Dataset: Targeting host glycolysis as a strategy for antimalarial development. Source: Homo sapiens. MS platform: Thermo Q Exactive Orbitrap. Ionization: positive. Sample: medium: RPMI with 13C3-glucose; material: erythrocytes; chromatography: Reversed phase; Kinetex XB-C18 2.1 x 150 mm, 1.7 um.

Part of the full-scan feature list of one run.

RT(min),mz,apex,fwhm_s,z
1.19,414.045,1.4e6,3,-
1.19,235.165,1.1e6,3,-
1.19,329.585,9.8e5,3,2
1.19,122.027,8.1e5,3,-
1.19,322.104,8.1e5,3,-
1.19,201.549,7.7e5,3,-
1.19,327.994,7.3e5,4,-
1.19,111.117,6.9e5,5,-
1.19,233.982,6.9e5,4,-
1.19,236.992,6.8e5,3,-
1.19,279.159,6.7e5,6,-
1.19,319.093,6.3e5,3,-
1.19,115.076,5.3e5,5,-
1.19,331.090,5.2e5,3,-
1.19,210.536,4.8e5,3,-
1.19,303.070,4.4e5,3,-
1.19,328.079,4.4e5,3,-
1.19,472.081,4.3e5,4,-
1.19,95.017,3.9e5,4,-
1.19,174.969,3.7e5,3,-
1.19,200.044,3.6e5,3,-
1.19,330.582,3.3e5,3,-
1.19,173.129,3.3e5,5,-
1.19,280.996,3.3e5,3,-
1.19,312.609,3.3e5,3,-
1.20,113.108,2.7e6,6,-
1.20,149.023,2.6e6,6,-
1.20,175.108,9.4e5,3,-
1.20,132.121,8.0e5,9,-
1.20,126.055,3.4e5,3,-
1.21,81.018,8.3e7,3,-
1.21,144.102,3.8e7,3,1
1.21,160.133,1.4e7,6,-
1.21,72.082,1.1e7,2,-
1.21,192.160,4.8e6,4,1
1.21,203.139,2.3e6,6,-
1.21,186.112,2.2e6,3,-
1.21,260.053,1.9e6,3,-
1.21,136.062,8.2e5,4,-
1.21,186.076,7.2e5,3,-
1.21,386.159,5.9e5,6,-
1.22,123.056,6.1e7,4,1
1.22,204.123,5.0e7,3,1
1.22,182.081,3.5e7,2,1
1.22,241.155,3.4e7,3,1
1.22,150.058,2.5e7,2,-
1.22,229.155,1.8e7,3,1
1.22,218.139,1.4e7,2,-
1.22,165.055,8.2e6,2,-
1.22,375.224,8.0e6,2,-
1.22,230.096,7.1e6,3,-
1.22,249.243,4.5e6,2,-
1.22,262.128,4.3e6,3,-
1.22,714.643,3.4e6,2,-
1.22,714.727,3.4e6,2,-
1.22,147.044,3.3e6,2,-
1.22,104.053,2.9e6,2,-
1.22,246.091,2.8e6,3,-
1.22,134.027,2.7e6,3,-
1.22,714.893,1.7e6,4,-
1.22,186.106,1.3e6,3,-
1.22,194.118,1.0e6,2,-
1.22,174.149,9.4e5,2,-
1.22,172.133,9.1e5,4,-
1.22,205.119,8.1e5,3,-
1.22,130.159,6.3e5,5,-
1.22,189.123,4.7e5,2,-
1.22,121.065,4.5e5,2,-
1.23,132.102,2.0e8,3,1
1.23,101.004,3.3e7,14,-
1.23,188.071,6.3e6,8,1
1.23,116.978,5.9e6,8,-
1.23,87.101,4.0e6,3,-
1.23,210.116,4.0e6,3,-
1.23,779.429,3.1e6,2,-
1.23,714.810,2.7e6,4,-
1.23,493.338,2.2e6,3,-
1.23,153.139,1.8e6,2,-
1.23,103.000,1.6e6,12,-
1.23,137.046,1.6e6,7,-
1.23,157.042,1.1e6,5,-
1.23,319.505,8.6e5,2,-
1.23,454.273,6.0e5,6,-
1.24,166.086,9.1e6,7,1
1.24,120.081,8.4e6,7,1
1.24,507.354,7.4e6,4,1
1.24,205.097,2.9e6,8,-
1.24,789.467,2.9e6,4,1
1.24,120.048,2.2e6,10,-
1.24,687.851,1.6e6,3,-
1.24,756.204,1.4e6,2,-
1.24,522.329,1.3e6,3,-
1.24,694.728,1.2e6,4,-
1.24,614.358,1.1e6,3,-
1.24,491.323,9.0e5,6,-
1.24,794.260,7.1e5,5,-
1.24,83.022,6.8e5,20,-
1.25,79.022,3.5e9,4,-
1.25,376.259,2.2e7,8,1
1.25,414.215,1.1e7,4,1
